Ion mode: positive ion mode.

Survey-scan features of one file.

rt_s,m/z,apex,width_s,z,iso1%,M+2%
195,389.022,2.8e3,3,-,-,-
195,860.460,2.7e3,1,3,90,-
196,215.049,1.5e4,3,-,-,-
196,472.019,1.2e4,3,1,17,-
196,411.004,7.2e3,3,1,21,-
196,367.042,6.0e3,2,-,-,-
196,633.339,6.0e3,2,2,52,-
196,957.138,5.9e3,3,-,-,-
196,956.999,4.7e3,3,-,-,-
196,957.430,4.6e3,2,-,-,-
196,957.291,4.2e3,2,-,-,-
196,427.885,3.5e3,2,3,73,-
196,957.574,3.3e3,3,-,-,-
196,727.069,3.0e3,2,-,-,-
196,487.994,2.8e3,3,-,-,-
196,545.310,2.7e3,2,2,82,-
196,695.762,2.6e3,2,-,-,-
196,765.389,2.5e3,3,-,-,-
196,236.995,2.4e3,3,-,-,-
196,622.346,1.3e4,2,2,71,-
196,641.321,4.4e3,3,2,65,-
196,695.959,2.8e3,2,-,-,-
196,696.362,2.5e3,2,-,-,-
196,445.086,2.5e3,2,-,-,-
196,259.199,9.4e3,3,1,14,-
196,259.203,9.6e3,3,1,14,-
196,239.966,8.4e3,51,-,-,-
196,567.298,4.4e3,3,2,59,-
197,563.067,3.6e3,2,-,-,-
197,406.048,2.7e3,2,-,-,-
197,721.849,2.7e3,3,-,-,-
197,553.781,5.9e3,3,2,34,-
197,553.530,5.1e3,3,2,82,-
197,671.366,4.1e3,4,-,-,-
197,562.816,3.4e3,2,2,93,-
197,737.711,2.6e3,3,-,-,-
197,274.965,2.5e3,2,-,-,-
197,721.997,2.5e3,4,-,-,-
197,203.063,6.5e3,4,-,-,-
197,257.979,6.4e3,2,-,-,-
197,631.335,2.7e3,2,-,-,-
198,671.710,5.4e3,3,-,-,-
198,626.741,2.8e3,3,-,-,-
198,315.078,4.1e3,2,-,-,-
198,177.952,2.8e3,14,-,-,-
198,256.951,2.4e3,3,-,-,-
199,285.131,1.8e4,2,-,-,-
199,664.610,1.3e4,3,-,-,-
199,830.929,7.4e3,4,-,-,-
199,666.855,4.1e3,2,2,67,-
199,744.683,4.1e3,4,-,-,-
199,760.596,2.6e3,6,-,-,-
199,766.856,1.7e4,3,-,-,-
199,712.084,1.6e4,3,-,-,-
199,905.915,1.5e4,3,-,-,-
199,952.409,1.4e4,4,3,120,-
199,712.224,1.1e4,3,-,-,-
199,767.012,1.0e4,3,-,-,-
199,664.875,7.4e3,5,-,-,-
199,996.712,7.0e3,2,-,-,-
199,906.377,6.6e3,3,-,-,-
199,712.369,6.4e3,3,-,-,-
199,623.135,4.1e3,4,-,-,-
199,909.942,3.6e3,5,-,-,-
199,942.299,3.3e3,2,-,-,-
199,369.146,3.2e3,2,-,-,-
199,803.063,2.6e3,4,-,-,-
199,957.293,2.6e3,2,-,-,-
200,830.592,1.9e4,4,-,-,-
200,952.522,1.8e4,4,-,-,-
200,659.828,1.6e4,2,-,-,-
200,779.885,1.4e4,4,-,-,-
200,906.008,1.3e4,3,-,-,-
200,830.763,1.2e4,4,-,-,-
200,857.775,1.2e4,3,-,-,-
200,952.857,1.2e4,5,-,-,-
200,651.287,1.1e4,3,-,-,-
200,906.196,1.0e4,2,-,-,-
200,952.299,9.8e3,3,3,174,-
200,797.437,7.9e3,3,-,-,-
200,996.813,5.4e3,3,-,-,-
200,944.070,5.2e3,3,-,-,-
200,713.945,5.0e3,2,-,-,-
200,956.854,4.7e3,3,-,-,-
200,771.243,4.5e3,3,-,-,-
200,604.628,4.2e3,2,-,-,-
200,861.166,4.0e3,6,-,-,-
200,726.618,3.4e3,3,-,-,-
200,956.625,3.4e3,3,3,97,-
200,708.303,3.2e3,3,-,-,-
200,953.186,3.1e3,4,-,-,-
200,604.768,2.7e3,4,-,-,-
200,769.614,1.6e4,4,-,-,-
200,705.560,1.5e4,4,-,-,-
200,714.981,1.4e4,4,-,-,-
200,659.983,1.0e4,2,-,-,-
200,279.092,7.5e3,107,-,-,-
200,939.517,6.5e3,2,-,-,-
200,846.570,5.7e3,4,-,-,-
200,715.147,5.1e3,3,-,-,-
